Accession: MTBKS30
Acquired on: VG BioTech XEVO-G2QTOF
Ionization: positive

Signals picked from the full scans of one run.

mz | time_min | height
574.278 | 5.49 | 2.2e2
533.205 | 5.49 | 1.8e2
147.928 | 5.49 | 1.4e2
171.147 | 5.50 | 1.6e2
442.271 | 5.51 | 2.1e2
167.142 | 5.51 | 2.0e2
149.933 | 5.51 | 1.9e2
417.234 | 5.51 | 1.3e2
558.273 | 5.51 | 2.2e2
204.128 | 5.51 | 1.6e2
223.171 | 5.51 | 1.4e2
650.294 | 5.52 | 2.5e2
553.236 | 5.52 | 2.2e2
503.215 | 5.52 | 1.5e2
567.220 | 5.53 | 4.1e2
190.958 | 5.53 | 2.2e2
433.247 | 5.55 | 2.3e2
568.212 | 5.55 | 1.8e2
568.231 | 5.55 | 1.4e2
666.195 | 5.58 | 3.6e2
209.155 | 5.58 | 2.1e2
765.110 | 5.58 | 2.0e2
761.119 | 5.58 | 1.8e2
763.126 | 5.59 | 3.2e2
188.959 | 5.59 | 2.1e2
737.110 | 5.59 | 1.6e2
1153.358 | 5.59 | 1.5e2
153.129 | 5.60 | 2.2e2
500.199 | 5.60 | 1.6e2
499.195 | 5.61 | 2.3e2
530.202 | 5.61 | 2.1e2
130.970 | 5.61 | 1.8e2
181.124 | 5.61 | 1.8e2
143.038 | 5.61 | 1.3e2
761.146 | 5.61 | 1.3e2
609.176 | 5.62 | 1.9e2
171.139 | 5.62 | 1.5e2
239.163 | 5.62 | 1.3e2
761.129 | 5.62 | 1.3e2
674.215 | 5.63 | 2.7e2
674.234 | 5.64 | 3.5e2
475.196 | 5.64 | 2.0e2
149.928 | 5.64 | 1.8e2
212.170 | 5.64 | 1.7e2
154.992 | 5.64 | 1.3e2
545.192 | 5.64 | 3.8e2
466.184 | 5.64 | 1.8e2
182.988 | 5.64 | 1.6e2
565.194 | 5.65 | 2.1e2
626.181 | 5.65 | 1.9e2
127.038 | 5.65 | 1.3e2
528.220 | 5.65 | 1.7e2
183.139 | 5.65 | 1.6e2
188.201 | 5.66 | 3.4e2
579.200 | 5.66 | 3.2e2
139.112 | 5.66 | 3.0e2
163.039 | 5.66 | 2.7e2
139.987 | 5.66 | 2.4e2
537.247 | 5.66 | 2.4e2
184.989 | 5.66 | 1.6e2
111.522 | 5.66 | 1.4e2
609.174 | 5.66 | 1.4e2
102.013 | 5.66 | 1.3e2
130.966 | 5.67 | 3.2e2
169.973 | 5.67 | 2.1e2
184.985 | 5.67 | 1.9e2
147.928 | 5.67 | 1.6e2
141.983 | 5.67 | 1.2e2
128.950 | 5.67 | 3.0e2
171.146 | 5.67 | 1.4e2
1289.844 | 5.68 | 1.3e2
130.012 | 5.68 | 1.2e2
511.178 | 5.68 | 3.6e2
149.930 | 5.68 | 1.8e2
154.990 | 5.68 | 1.2e2
439.278 | 5.68 | 2.2e2
227.166 | 5.68 | 1.4e2
91.503 | 5.68 | 1.3e2
537.259 | 5.69 | 2.2e2
565.203 | 5.69 | 2.0e2
201.112 | 5.69 | 1.2e2
421.283 | 5.69 | 1.8e2
625.164 | 5.70 | 2.7e2
608.142 | 5.70 | 1.4e2
491.181 | 5.70 | 2.1e2
539.193 | 5.70 | 3.4e2
546.240 | 5.70 | 1.3e2
609.161 | 5.73 | 3.1e2
636.325 | 5.73 | 2.5e2
171.995 | 5.73 | 2.2e2
147.932 | 5.73 | 1.8e2
113.019 | 5.73 | 1.5e2
90.504 | 5.73 | 1.4e2
169.121 | 5.73 | 1.3e2
89.505 | 5.73 | 1.3e2
113.964 | 5.73 | 1.2e2
102.035 | 5.73 | 1.2e2
567.163 | 5.74 | 2.6e2
595.174 | 5.74 | 2.4e2
547.225 | 5.74 | 1.6e2
